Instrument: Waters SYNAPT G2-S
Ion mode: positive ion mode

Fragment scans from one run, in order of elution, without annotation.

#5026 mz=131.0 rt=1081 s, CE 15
78.0:100

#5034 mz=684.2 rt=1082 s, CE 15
66.7:9 84.8:10 113.9:8 147.1:31 207.0:48 207.0:10 208.0:16 221.1:45 222.1:11 267.0:62 268.0:11 281.0:15 282.0:14 295.1:13 325.0:18 327.4:10 341.0:100 342.0:63 343.0:36 355.1:48 356.1:13 357.1:13 360.1:10 360.4:8 402.0:9 426.4:11 429.1:67 430.1:49 431.1:19 489.0:9 615.8:9 626.7:11 650.0:13 676.7:11 684.2:9 684.2:21

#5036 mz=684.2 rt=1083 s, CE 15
147.1:22 149.0:8 207.0:32 208.0:6 221.1:37 221.1:15 222.1:6 267.0:20 268.0:5 269.0:9 281.0:8 281.0:5 295.1:5 325.0:8 333.6:11 341.0:100 342.0:21 342.0:15 343.0:12 343.0:6 344.0:9 355.1:33 355.1:9 356.1:19 357.1:6 401.0:15 401.0:6 402.0:9 429.1:22 429.1:52 430.1:49 431.1:11 432.1:5 506.8:5 684.2:24 684.2:9

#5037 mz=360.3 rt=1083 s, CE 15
60.5:6 78.4:9 91.1:48 91.5:7 92.2:5 119.1:5 138.9:15 174.0:7 177.6:5 220.1:7 227.1:4 231.7:29 268.3:93 269.3:11 272.7:3 279.1:11 305.2:6 333.7:8 360.2:9 360.3:25 360.3:100

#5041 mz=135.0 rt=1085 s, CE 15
50.9:25 60.1:53 63.0:50 63.6:92 65.0:31 66.1:62 73.0:26 81.1:59 84.9:41 85.0:23 86.0:30 87.2:53 87.5:67 88.3:73 90.7:92 91.1:100 95.4:69 96.0:50 98.8:61 102.5:64 102.7:72 102.7:55 103.1:59 104.1:55 104.9:84 107.5:59 108.1:34 108.1:64 108.2:75 109.0:56 110.0:73 114.2:73 115.6:56 117.5:62 128.7:58 133.0:25

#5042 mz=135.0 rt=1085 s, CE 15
51.6:100 78.1:82

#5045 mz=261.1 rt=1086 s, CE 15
50.0:25 59.9:32 63.5:45 74.8:38 76.1:25 90.7:41 92.3:40 93.1:26 96.7:40 98.0:26 100.5:43 102.5:41 104.5:44 127.1:34 134.7:39 139.9:44 141.6:64 151.5:58 158.8:35 160.1:40 166.9:44 169.1:39 176.1:34 179.0:43 183.5:38 185.1:37 190.9:43 199.8:39 202.6:38 206.9:27 208.4:100 213.0:26 215.3:34 226.9:28 253.6:74 261.3:31

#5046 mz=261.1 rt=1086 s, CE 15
58.2:100 68.5:36 68.9:45 73.0:36 95.4:40 105.1:39 120.0:36 123.0:49 131.1:52 135.0:36 138.9:33 142.0:93 156.6:45 163.0:76 171.3:64 183.0:38 193.0:43 245.0:38 252.1:79 252.6:40

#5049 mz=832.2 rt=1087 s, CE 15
99.7:36 116.3:13 119.6:12 129.8:12 134.0:11 147.1:24 207.0:18 208.0:16 221.1:44 261.6:12 267.0:32 268.0:12 274.4:16 281.0:86 282.0:13 327.0:17 341.0:29 343.0:21 343.0:13 355.1:100 356.1:46 357.1:12 384.9:16 401.0:24 402.3:12 415.0:23 429.1:24 488.7:12 489.7:13 498.7:14 551.2:12 579.2:13 612.2:16 776.3:15 812.1:26 832.2:42

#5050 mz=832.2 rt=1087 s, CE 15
73.0:14 92.2:26 126.1:10 147.1:10 149.1:9 207.0:16 207.0:13 208.0:21 221.1:71 223.7:10 249.0:12 267.0:24 281.0:100 281.1:14 282.0:29 283.0:18 327.0:10 328.0:10 341.0:84 342.0:17 355.0:48 355.1:87 356.1:45 357.1:29 415.0:11 415.0:18 429.1:20 430.0:10 431.1:13 446.0:10 491.0:9 503.1:12 505.1:9 583.7:9 820.6:11 832.2:58

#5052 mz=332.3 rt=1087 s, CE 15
50.3:3 76.4:3 79.0:5 91.1:22 92.1:3 95.9:3 96.3:3 110.1:3 115.4:3 116.1:3 120.9:3 123.0:3 123.1:4 138.9:24 139.9:4 149.2:3 157.0:6 163.0:5 163.0:5 165.0:3 181.0:3 185.2:4 201.0:4 219.0:19 240.3:55 241.3:4 241.3:6 246.7:3 261.1:5 262.0:3 265.7:3 275.0:3 275.6:4 305.9:3 320.2:3 332.3:100

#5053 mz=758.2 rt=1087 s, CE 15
55.5:5 63.7:5 147.1:10 147.1:9 207.0:41 221.1:23 222.1:5 223.1:9 224.4:4 265.2:5 267.0:12 281.0:100 282.0:30 283.0:11 283.0:7 326.7:4 327.0:17 327.0:5 341.0:54 342.0:17 343.0:6 355.1:11 415.0:17 415.0:5 417.6:4 418.0:4 429.1:24 430.1:16 431.1:11 475.0:5 485.8:4 503.1:15 504.1:15 682.1:6 758.2:34 758.2:6

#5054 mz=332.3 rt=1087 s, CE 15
52.4:2 79.0:2 79.1:3 91.1:24 92.1:3 104.9:3 117.0:2 123.0:2 138.9:20 141.0:2 157.0:3 158.0:3 159.0:2 159.0:2 179.0:3 183.0:2 191.0:3 201.0:4 203.0:2 219.0:6 221.0:2 240.3:48 241.3:11 243.2:2 245.0:2 261.1:7 297.3:2 332.3:100

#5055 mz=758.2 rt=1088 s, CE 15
73.0:9 147.1:23 149.0:12 207.0:40 207.0:6 221.1:34 222.1:9 223.1:9 224.1:6 225.0:6 267.0:10 281.0:100 282.0:17 282.0:26 283.0:10 327.0:20 328.0:14 329.0:6 335.1:6 341.0:69 342.0:20 342.1:6 343.0:14 351.8:6 355.1:17 415.0:9 415.0:22 416.0:7 429.1:19 430.1:13 431.1:9 503.1:10 504.1:5 566.6:5 758.2:15 758.2:17

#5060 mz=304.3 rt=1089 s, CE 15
51.2:27 52.6:24 65.1:30 72.2:25 78.0:26 80.1:19 85.1:28 87.5:37 89.0:55 89.7:22 91.1:79 92.1:21 92.6:49 104.7:39 106.2:32 129.1:26 129.2:27 146.4:23 160.7:30 166.9:34 178.7:27 183.9:18 199.0:18 200.6:30 206.2:20 207.5:33 207.7:27 212.2:39 218.0:18 224.0:20 240.8:26 264.8:23 269.9:23 271.2:17 272.2:35 304.3:100

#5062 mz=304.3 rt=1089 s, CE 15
91.1:49 97.5:12 132.9:18 138.9:24 139.0:14 140.6:12 145.7:18 157.0:12 159.0:13 164.0:17 175.0:16 210.2:10 212.2:73 213.8:13 247.1:15 266.0:10 272.5:15 300.1:10 304.3:100

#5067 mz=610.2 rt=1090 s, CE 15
73.0:14 73.0:6 147.1:12 149.0:11 149.1:7 207.0:5 221.1:9 221.1:28 222.1:8 265.0:4 267.0:73 267.3:3 268.0:9 268.0:18 269.0:5 281.0:54 282.0:10 282.0:4 327.0:10 329.9:3 341.0:4 341.0:3 355.1:100 356.1:45 357.1:27 359.7:4 376.8:4 401.0:17 402.0:7 403.0:4 434.0:4 489.5:4 552.2:5 564.9:4 571.2:4 571.7:3

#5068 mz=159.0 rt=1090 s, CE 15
51.0:64 71.0:22 79.0:48 87.0:59 87.0:27 101.0:81 105.1:58 107.8:48 113.0:100 130.9:30 137.0:86 141.0:21 147.8:32 159.0:85

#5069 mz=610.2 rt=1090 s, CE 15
73.0:17 135.6:4 147.1:15 207.0:4 209.0:4 221.1:55 222.1:8 222.1:7 223.1:4 223.1:10 251.0:5 265.0:4 267.0:57 268.0:8 269.1:3 281.0:29 281.0:13 282.0:12 283.0:7 299.7:4 327.0:19 328.0:5 355.1:100 356.1:31 357.1:24 371.1:6 384.9:5 401.0:21 415.0:6 416.0:9 439.9:3 446.6:5 475.2:4 480.0:3 564.2:5 610.2:17

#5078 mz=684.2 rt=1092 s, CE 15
68.1:10 73.0:11 147.1:19 173.2:9 177.0:8 207.0:39 209.0:6 211.4:6 221.1:36 222.1:13 267.0:6 267.0:17 269.0:8 281.0:44 283.0:10 325.0:16 337.9:6 341.0:100 342.0:19 343.0:12 343.0:23 355.1:27 369.1:10 405.9:9 429.1:35 429.1:17 429.9:6 430.1:6 430.1:28 431.1:9 431.1:11 432.1:6 548.0:7 561.7:12 570.9:7 684.2:26

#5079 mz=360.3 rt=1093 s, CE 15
57.4:4 77.2:4 90.1:2 91.1:8 91.2:7 113.1:8 125.5:6 148.1:5 203.5:7 219.0:4 219.1:5 224.7:6 232.8:3 235.2:5 248.9:4 260.3:10 268.3:55 269.3:33 271.3:4 293.1:5 293.6:3 329.0:3 334.3:5 336.0:4 355.1:5 360.2:4 360.3:100 360.6:3

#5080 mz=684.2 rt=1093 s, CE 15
73.0:31 147.1:27 207.0:47 208.0:9 221.1:40 222.1:13 265.0:4 267.0:36 268.0:23 281.0:25 295.1:10 325.0:12 327.0:7 341.0:100 342.0:21 342.0:13 343.0:34 355.0:5 355.1:32 356.1:15 357.1:19 370.3:4 401.0:13 402.0:5 403.0:5 418.7:6 429.1:59 430.1:25 431.1:25 431.1:6 432.1:7 464.8:5 475.0:8 650.0:5 684.2:16 684.2:44

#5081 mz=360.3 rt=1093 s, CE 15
91.1:7 92.1:13 95.1:11 135.1:6 138.1:9 147.7:5 150.1:4 155.5:3 163.9:3 202.1:4 206.9:4 241.2:5 248.9:4 268.3:41 269.3:16 269.3:6 279.1:4 296.5:6 321.4:6 360.2:3 360.3:100

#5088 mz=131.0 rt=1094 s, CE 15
51.1:31 55.7:49 55.9:23 57.1:32 61.2:54 61.9:24 64.1:59 66.0:25 67.0:23 68.2:48 71.1:74 75.5:51 76.4:51 77.7:62 79.1:36 79.9:46 83.0:31 84.7:84 84.9:45 84.9:44 85.0:47 91.9:27 92.0:23 95.3:68 96.1:41 98.6:53 100.9:40 102.1:23 102.7:52 107.0:25 109.0:26 110.8:59 111.1:100 111.7:98 123.3:46 128.9:25

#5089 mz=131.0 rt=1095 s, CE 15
60.9:100 93.5:25

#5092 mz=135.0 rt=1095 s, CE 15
52.1:67 54.4:62 59.0:39 59.0:24 59.9:25 62.1:52 63.5:58 65.9:55 66.7:57 67.7:76 72.5:78 75.1:61 77.7:63 79.0:48 82.9:39 85.0:31 91.3:100 92.1:57 96.0:43 99.0:25 100.9:60 103.6:97 105.0:37 107.8:78 108.7:73 111.9:40 113.8:55 115.6:69 115.9:52 116.1:48 119.1:42 119.9:48 120.0:42 121.2:61 122.7:57 132.0:76

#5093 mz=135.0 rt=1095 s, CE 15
56.2:100 60.2:69 85.2:53 104.1:50 126.5:59

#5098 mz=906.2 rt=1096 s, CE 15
58.0:14 62.4:22 73.0:24 82.7:13 147.1:46 189.7:18 207.0:19 207.6:17 221.1:41 241.1:14 267.0:26 281.0:56 292.0:21 327.0:19 328.0:14 341.0:78 341.0:13 342.0:31 345.2:14 345.4:20 355.1:100 356.1:22 370.0:14 377.9:15 401.0:16 426.8:15 429.1:75 430.1:38 430.1:16 472.6:13 602.0:13 689.5:13 761.3:17 881.6:16 906.2:43 906.4:21

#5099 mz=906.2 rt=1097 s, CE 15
73.0:9 112.0:16 147.1:18 191.2:9 207.0:16 221.1:100 222.1:20 267.0:24 281.0:69 282.0:26 323.8:9 341.0:54 342.0:49 348.9:10 355.1:76 357.1:19 402.0:12 415.0:15 429.1:74 429.9:13 430.1:12 430.1:23 431.1:36 503.1:10 504.7:13 509.9:9 538.6:12 586.6:21 608.5:9 711.3:9 742.6:12 760.3:9 799.0:12 867.0:11 906.2:53 906.2:22

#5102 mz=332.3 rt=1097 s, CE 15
81.6:3 91.1:12 92.1:9 95.4:5 96.5:3 101.7:4 103.0:3 113.1:4 123.0:3 138.9:3 138.9:18 139.9:3 146.5:5 148.4:3 150.8:3 157.0:5 159.0:3 163.0:5 165.0:3 168.2:3 172.5:2 191.0:3 198.3:3 201.0:3 219.0:11 235.8:2 237.0:3 239.8:2 240.3:44 241.3:17 261.1:12 281.7:3 283.3:3 299.0:3 324.8:3 332.3:100

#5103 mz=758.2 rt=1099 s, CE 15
73.0:7 147.1:20 149.0:6 177.1:4 207.0:27 209.0:7 221.1:21 226.0:4 267.0:10 267.1:4 268.0:5 281.0:100 282.0:21 283.0:5 283.0:7 299.1:5 327.0:13 328.0:4 341.0:27 342.0:15 342.0:5 343.0:9 355.1:14 357.0:6 415.0:9 415.0:4 416.0:6 429.1:7 430.1:7 430.1:5 431.1:5 503.1:17 504.1:11 729.0:5 758.2:22 758.2:6

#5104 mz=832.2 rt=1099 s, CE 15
73.0:4 147.1:16 147.1:10 172.1:5 207.0:21 208.0:3 209.0:3 221.1:33 222.1:9 225.0:3 233.3:3 251.0:3 267.0:31 281.0:70 282.0:14 328.2:3 341.0:12 342.0:5 342.0:5 343.0:4 355.1:100 356.1:16 357.1:14 358.1:3 402.5:7 415.0:8 429.1:7 431.1:4 489.0:6 491.7:7 503.1:6 505.1:4 542.6:3 778.1:14 832.2:19

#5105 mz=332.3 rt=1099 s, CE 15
65.0:3 81.1:2 91.1:36 92.1:3 131.0:8 134.1:3 135.0:3 137.0:2 138.9:23 141.0:3 149.0:4 157.0:11 159.0:5 163.0:3 165.0:5 175.0:2 183.0:3 195.0:3 201.0:11 202.6:3 219.0:8 240.3:78 241.3:10 242.3:3 261.0:8 261.1:4 332.3:100

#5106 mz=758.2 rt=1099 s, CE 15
73.0:6 147.1:8 207.0:10 221.1:29 222.1:5 223.1:5 267.0:12 281.0:100 282.0:31 283.0:13 299.1:6 306.1:6 325.0:4 327.0:15 341.0:39 342.0:16 343.0:7 355.0:3 355.1:15 356.1:16 357.1:7 358.1:4 415.0:16 415.0:9 416.0:4 416.0:6 417.0:6 429.1:19 430.1:10 435.2:4 503.1:21 504.1:10 585.4:4 693.8:6 758.2:11 758.2:17

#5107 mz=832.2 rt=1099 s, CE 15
73.0:6 73.0:5 125.0:4 147.1:15 149.1:6 207.0:31 221.1:42 221.6:5 231.7:4 267.0:14 267.0:5 268.0:4 268.0:11 269.0:4 270.0:10 281.0:52 282.0:24 283.0:5 302.5:4 308.0:4 327.0:8 336.4:4 341.0:23 342.0:9 355.1:100 356.1:37 357.1:24 357.1:4 401.0:14 402.0:5 402.0:5 415.0:7 429.1:10 503.1:5 577.1:6 832.2:42

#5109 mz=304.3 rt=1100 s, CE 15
53.0:21 55.2:29 60.5:23 61.0:18 73.5:31 74.8:27 77.3:42 84.3:23 85.8:26 91.1:36 92.1:20 115.0:30 122.1:27 124.9:23 127.8:28 129.2:25 131.4:33 146.8:22 148.6:31 157.9:20 171.9:21 175.9:33 180.9:34 212.2:64 212.7:45 220.2:22 221.7:31 231.0:24 246.8:22 251.0:24 255.6:23 260.2:21 267.6:22 269.0:22 272.7:37 304.3:100

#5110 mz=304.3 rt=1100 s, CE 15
61.9:6 91.1:50 91.5:5 110.4:27 120.9:8 140.9:6 152.4:7 157.0:6 163.0:10 192.6:10 196.6:15 212.2:53 213.2:5 217.8:10 223.3:7 230.2:14 276.3:8 286.3:21 288.2:10 304.3:100

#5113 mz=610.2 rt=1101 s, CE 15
73.0:6 86.2:5 147.1:28 221.1:12 221.1:54 222.1:11 223.1:5 265.0:17 267.0:81 268.0:8 268.0:7 281.0:69 282.0:12 283.0:13 284.0:4 326.9:5 327.0:15 328.0:8 353.0:6 355.1:100 356.1:52 357.1:27 357.1:10 384.9:8 390.0:4 394.8:5 401.0:7 402.0:7 403.0:7 415.0:5 429.3:5 491.0:5 535.9:5 560.3:5 573.1:4 610.2:33

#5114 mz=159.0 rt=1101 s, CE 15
61.9:100 63.0:80 74.0:42 78.6:42 79.0:26 85.0:25 99.8:22 101.0:50 117.0:41 128.1:53 129.0:53 131.0:23 141.1:72 141.6:52 152.7:30 159.0:27

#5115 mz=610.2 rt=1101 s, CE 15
73.0:14 74.2:7 147.1:17 148.1:8 149.0:14 207.0:6 221.1:27 221.1:16 223.3:5 225.0:6 265.0:12 267.0:80 268.0:5 268.0:17 269.0:4 269.0:10 281.0:75 282.0:8 283.0:4 284.0:6 327.0:13 328.0:5 329.0:10 341.0:5 355.1:100 356.1:35 357.1:21 357.1:8 384.9:5 401.0:16 402.0:9 403.0:5 415.0:5 578.1:4 610.1:19 610.2:7
